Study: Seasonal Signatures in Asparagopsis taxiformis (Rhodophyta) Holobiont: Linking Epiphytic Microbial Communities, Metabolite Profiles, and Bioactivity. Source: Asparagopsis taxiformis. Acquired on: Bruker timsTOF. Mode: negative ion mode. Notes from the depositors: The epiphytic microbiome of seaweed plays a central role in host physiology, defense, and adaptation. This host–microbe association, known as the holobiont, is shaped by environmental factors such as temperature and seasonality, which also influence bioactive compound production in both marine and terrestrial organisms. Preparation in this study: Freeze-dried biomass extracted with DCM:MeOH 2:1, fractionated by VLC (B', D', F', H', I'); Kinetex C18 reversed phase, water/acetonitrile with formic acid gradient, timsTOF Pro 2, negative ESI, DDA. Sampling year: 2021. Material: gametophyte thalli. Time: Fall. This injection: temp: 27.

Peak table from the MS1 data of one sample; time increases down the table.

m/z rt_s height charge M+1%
116.951 16 1.3e3 - -
199.171 16 1.3e3 - -
140.978 17 1.3e3 - -
272.884 17 1.1e3 - -
264.926 18 1.4e3 - -
142.996 21 1.7e3 - -
346.846 22 1.3e3 - -
209.004 28 3.5e3 - -
194.837 28 3.1e3 - -
376.730 28 2.5e3 - -
121.944 29 4.1e3 - -
488.843 29 3.9e3 - -
378.728 31 4.1e3 - -
222.817 31 4.0e3 - -
330.722 31 3.9e3 - -
334.718 31 3.5e3 - -
225.903 31 3.4e3 - -
223.905 31 2.9e3 - -
384.937 31 2.7e3 - -
346.741 33 4.0e3 - -
140.919 33 3.7e3 - -
142.917 33 3.4e3 - -
348.737 33 2.7e3 - -
204.000 33 2.5e3 - -
417.089 33 2.4e3 - -
241.019 35 4.1e3 - -
194.897 35 3.9e3 - -
335.095 35 3.9e3 - -
181.010 35 3.8e3 - -
364.941 35 2.9e3 - -
312.823 35 1.4e3 - -
338.999 37 3.9e3 - -
345.036 37 3.5e3 - -
236.993 39 3.0e3 - -
160.977 39 2.4e3 - -
115.025 39 2.0e3 - -
189.008 39 2.0e3 - -
340.677 40 1.9e3 - -
360.976 40 1.4e3 - -
342.675 42 3.3e3 - -
344.674 42 2.8e3 - -
180.842 42 2.1e3 - -
200.838 44 3.5e3 - -
398.654 44 1.4e3 - -
392.660 45 3.0e3 - -
388.663 45 2.4e3 - -
202.836 46 1.5e3 - -
436.649 53 3.9e3 - -
168.946 54 1.5e3 - -
446.640 55 2.2e3 - -
448.639 55 1.7e3 - -
439.647 56 2.0e3 - -
227.202 56 1.6e3 - -
168.947 60 1.2e3 - -
227.831 70 1.5e3 - -
148.962 78 1.8e3 - -
256.891 92 3.3e3 - -
159.015 92 1.3e3 - -
428.826 94 1.2e3 - -
252.893 96 1.5e3 - -
394.851 97 1.3e3 - -
358.738 98 1.3e3 - -
280.905 99 1.6e3 - -
100.973 100 1.6e3 - -
219.907 100 1.3e3 - -
327.863 101 1.2e3 - -
322.863 103 2.1e3 - -
346.877 103 1.3e3 - -
388.835 107 2.0e3 - -
285.878 110 1.3e3 - -
116.951 111 1.7e3 - -
298.902 113 1.2e3 - -
305.875 115 1.4e3 - -
122.968 116 1.2e3 - -
348.737 120 2.1e3 - -
252.893 120 1.4e3 - -
262.908 125 1.2e3 - -
402.782 130 2.5e3 - -
408.777 131 2.4e3 - -
346.739 131 2.3e3 - -
428.826 134 1.2e3 - -
198.954 139 1.7e3 - -
132.982 143 1.5e3 - -
334.897 145 1.5e3 - -
428.827 148 1.5e3 - -
252.893 149 1.1e3 - -
172.843 150 1.5e3 - -
227.202 150 1.3e3 - -
134.923 150 1.2e3 - -
264.926 151 2.0e3 - -
285.879 152 1.2e3 - -
156.943 155 2.8e3 - -
144.975 164 1.2e3 - -
198.954 170 1.5e3 - -
305.876 173 1.2e3 - -
346.846 175 1.2e3 - -
116.951 177 2.2e3 - -
117.929 179 1.4e3 - -
350.870 190 1.3e3 - -
198.954 196 1.7e3 - -
